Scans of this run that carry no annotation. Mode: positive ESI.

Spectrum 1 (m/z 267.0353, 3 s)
| MZ | relative abundance |
| --- | --- |
| 73.0474 | 100 |
| 91.0578 | 89 |
| 211.0273 | 6 |
| 225.0420 | 5 |
| 227.0221 | 11 |
| 229.0015 | 36 |
| 247.0126 | 6 |
| 248.9894 | 5 |
| 251.0040 | 11 |
| 252.9833 | 26 |
| 265.0198 | 23 |
| 267.0348 | 25 |

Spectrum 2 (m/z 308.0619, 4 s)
| MZ | relative abundance |
| --- | --- |
| 54.0050 | 6 |
| 107.8838 | 6 |
| 216.8250 | 16 |
| 216.8512 | 21 |
| 266.8604 | 6 |
| 283.0302 | 100 |
| 285.0104 | 14 |
| 285.0462 | 50 |
| 303.3182 | 10 |
| 303.3517 | 7 |
| 308.0620 | 14 |

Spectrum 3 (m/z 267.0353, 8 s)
| MZ | relative abundance |
| --- | --- |
| 73.0474 | 100 |
| 91.0578 | 95 |
| 114.0732 | 5 |
| 211.0267 | 6 |
| 225.0426 | 6 |
| 227.0223 | 10 |
| 229.0014 | 38 |
| 247.0128 | 7 |
| 251.0048 | 9 |
| 252.9832 | 31 |
| 265.0196 | 21 |
| 267.0353 | 24 |

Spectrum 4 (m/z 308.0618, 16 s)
| MZ | relative abundance |
| --- | --- |
| 63.8953 | 5 |
| 152.0740 | 5 |
| 216.8273 | 11 |
| 216.8531 | 24 |
| 283.0299 | 100 |
| 285.0101 | 16 |
| 285.0456 | 50 |
| 301.0423 | 8 |
| 303.3357 | 10 |
| 308.0607 | 15 |

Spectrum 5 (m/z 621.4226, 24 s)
| MZ | relative abundance |
| --- | --- |
| 74.0970 | 100 |
| 147.1857 | 10 |
| 183.1624 | 50 |
| 185.1588 | 13 |
| 219.2614 | 10 |

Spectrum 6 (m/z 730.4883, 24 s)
| MZ | relative abundance |
| --- | --- |
| 74.0970 | 99 |
| 147.1856 | 14 |
| 183.1622 | 100 |
| 185.1588 | 18 |
| 218.0985 | 9 |
| 218.1246 | 7 |
| 292.2291 | 5 |

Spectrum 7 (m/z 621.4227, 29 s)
| MZ | relative abundance |
| --- | --- |
| 74.0970 | 100 |
| 147.1858 | 9 |
| 183.1623 | 53 |
| 185.1590 | 12 |

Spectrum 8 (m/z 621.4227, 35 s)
| MZ | relative abundance |
| --- | --- |
| 74.0970 | 100 |
| 147.1857 | 10 |
| 183.1622 | 60 |
| 185.1591 | 12 |

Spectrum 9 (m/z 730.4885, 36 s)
| MZ | relative abundance |
| --- | --- |
| 74.0970 | 100 |
| 147.1859 | 10 |
| 183.1623 | 87 |
| 185.1596 | 17 |

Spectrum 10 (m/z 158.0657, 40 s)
| MZ | relative abundance |
| --- | --- |
| 106.9924 | 4 |
| 125.0027 | 10 |
| 145.0761 | 100 |
| 146.0798 | 5 |
| 158.0660 | 5 |

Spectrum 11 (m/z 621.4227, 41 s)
| MZ | relative abundance |
| --- | --- |
| 74.0970 | 100 |
| 147.1856 | 8 |
| 183.1623 | 62 |
| 185.1600 | 13 |

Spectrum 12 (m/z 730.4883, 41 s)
| MZ | relative abundance |
| --- | --- |
| 74.0970 | 100 |
| 147.1854 | 13 |
| 183.1623 | 87 |
| 185.1599 | 11 |
| 292.2262 | 4 |
| 721.1754 | 4 |

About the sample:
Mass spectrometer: Q Exactive HF
Preparation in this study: Cells extracted with 20% or 80% methanol; analysed by LC-MS/MS on a Q Exactive HF.
Run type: pooled QC
Study: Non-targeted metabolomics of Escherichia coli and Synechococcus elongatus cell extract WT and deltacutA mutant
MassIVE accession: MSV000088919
